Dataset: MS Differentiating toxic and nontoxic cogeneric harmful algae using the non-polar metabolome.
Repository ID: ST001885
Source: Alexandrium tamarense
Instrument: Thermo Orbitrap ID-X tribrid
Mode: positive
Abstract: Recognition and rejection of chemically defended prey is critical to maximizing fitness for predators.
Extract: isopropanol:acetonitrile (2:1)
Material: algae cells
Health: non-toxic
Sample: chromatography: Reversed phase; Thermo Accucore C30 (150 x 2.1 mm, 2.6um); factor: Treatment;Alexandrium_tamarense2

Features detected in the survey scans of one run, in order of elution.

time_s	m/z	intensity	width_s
394	898.713	9.1e5	9
394	973.509	6.5e5	3
395	950.723	4.6e6	3
395	868.645	3.3e6	3
395	906.718	1.8e6	7
395	852.671	1.8e6	4
395	978.776	8.1e5	4
395	768.687	7.8e5	3
395	964.724	7.7e5	3
395	762.709	6.9e5	3
395	726.640	4.4e6	3
395	703.564	3.6e6	4
395	492.405	1.4e6	10
395	892.645	1.4e6	3
395	675.604	1.3e6	4
395	728.583	7.1e5	4
396	824.640	8.5e5	3
396	944.755	3.7e6	3
396	804.614	3.3e6	3
396	478.389	2.5e6	10
396	921.679	2.2e6	3
396	856.645	1.2e6	4
396	942.740	1.2e6	8
396	762.625	1.2e6	3
396	832.703	8.4e5	3
396	1012.818	7.7e5	7
397	652.624	2.5e6	4
397	748.567	1.3e6	5
397	881.627	8.4e5	4
398	596.561	4.2e6	4
398	573.485	2.5e6	3
398	595.541	1.2e6	4
398	295.263	1.8e6	3
398	928.760	1.7e6	3
398	479.392	8.4e5	9
398	413.266	6.4e5	4
399	971.695	2.1e6	3
399	798.640	1.4e6	4
399	1250.917	1.6e6	3
399	883.643	1.4e6	7
